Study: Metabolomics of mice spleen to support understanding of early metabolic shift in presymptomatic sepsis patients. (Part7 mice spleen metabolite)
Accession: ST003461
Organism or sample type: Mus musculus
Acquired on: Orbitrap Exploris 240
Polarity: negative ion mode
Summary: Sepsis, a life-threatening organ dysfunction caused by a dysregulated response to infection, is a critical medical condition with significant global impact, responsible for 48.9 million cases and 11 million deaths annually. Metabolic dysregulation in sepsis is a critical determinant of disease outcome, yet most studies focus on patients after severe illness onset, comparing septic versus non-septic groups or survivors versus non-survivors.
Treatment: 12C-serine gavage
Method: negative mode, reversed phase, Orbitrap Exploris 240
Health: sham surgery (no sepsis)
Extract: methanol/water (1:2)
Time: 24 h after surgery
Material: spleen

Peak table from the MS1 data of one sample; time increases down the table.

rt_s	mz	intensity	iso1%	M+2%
402	334.123	4.0e4	-	-
403	273.146	1.8e5	-	-
403	261.865	3.6e4	-	-
403	786.896	3.2e4	-	-
404	185.845	2.0e5	-	-
404	230.843	6.2e4	-	-
404	210.867	5.7e4	-	-
404	206.855	4.6e4	-	-
404	242.852	4.5e4	-	-
404	405.251	7.9e4	-	-
404	245.887	6.4e4	-	-
404	136.872	4.6e4	-	-
405	121.029	1.0e5	-	-
405	452.238	6.3e4	-	-
405	401.241	6.0e4	-	-
406	235.858	7.5e4	-	-
406	660.279	7.5e4	-	-
406	187.873	4.6e4	-	-
406	174.865	4.1e4	-	-
406	243.135	3.4e4	-	-
406	193.839	3.4e4	-	-
406	238.875	1.5e5	-	-
406	163.847	1.4e5	-	-
406	233.861	1.2e5	-	-
406	219.863	1.1e5	-	-
406	228.846	9.3e4	-	-
406	399.261	9.2e4	-	-
406	209.834	8.7e4	-	-
406	133.907	7.8e4	-	-
406	279.906	7.2e4	-	-
406	159.897	6.3e4	-	-
406	123.878	6.2e4	-	-
406	240.872	5.5e4	-	-
406	279.866	3.6e4	-	-
406	161.894	3.3e4	-	-
407	199.887	4.7e4	-	-
407	185.875	3.8e4	-	-
407	134.875	3.7e4	-	-
407	191.860	3.3e4	-	-
408	250.884	5.6e4	-	-
408	328.224	1.6e5	-	-
408	161.850	1.2e5	-	-
408	316.801	8.2e4	-	-
408	270.971	6.2e4	-	-
408	191.843	4.2e4	-	-
408	283.856	3.6e4	-	-
409	316.167	2.1e5	-	-
409	213.873	5.7e4	-	-
409	219.951	4.4e4	-	-
410	271.065	5.1e4	-	-
410	149.887	1.7e5	-	-
410	377.081	1.5e5	-	-
410	331.036	7.9e4	-	-
410	330.204	7.4e4	-	-
410	314.209	6.6e4	-	-
410	377.042	5.9e4	-	-
410	367.013	5.3e4	-	-
410	102.934	5.2e4	-	-
410	413.131	4.2e4	-	-
411	138.907	1.4e5	-	-
411	345.143	1.3e5	-	-
411	404.017	1.2e5	-	-
411	236.979	7.6e4	-	-
411	300.193	6.5e4	-	-
411	379.081	5.4e4	-	-
411	445.068	4.9e4	-	-
411	214.926	3.8e4	-	-
411	372.214	3.5e4	-	-
412	624.268	1.7e5	38	-
412	673.314	9.2e4	-	-
412	154.974	4.6e4	-	-
412	340.224	3.5e4	-	-
413	157.872	1.6e5	-	-
414	673.819	6.9e4	90	-
414	136.984	3.7e4	-	-
414	243.890	1.7e5	-	-
414	357.128	1.4e5	-	-
414	289.141	1.3e5	-	-
414	562.268	9.8e4	-	-
414	545.252	9.3e4	-	-
414	243.135	7.4e4	-	-
414	198.114	3.4e4	-	-
416	316.167	2.0e5	-	-
416	358.198	3.3e4	-	-
417	748.848	1.0e5	93	-
417	131.071	3.7e4	-	-
418	384.175	1.4e5	-	-
418	333.178	7.9e4	-	-
418	179.903	3.4e4	-	-
418	245.097	1.8e5	-	-
418	476.273	9.5e4	-	-
418	449.254	8.7e4	-	-
418	514.325	8.2e4	-	-
418	819.322	4.4e4	-	-
419	94.917	3.5e4	-	-
420	171.066	1.1e5	-	-
420	431.128	6.5e4	-	-
420	441.157	5.1e4	-	-
420	102.934	4.7e4	-	-
420	318.192	3.8e4	-	-
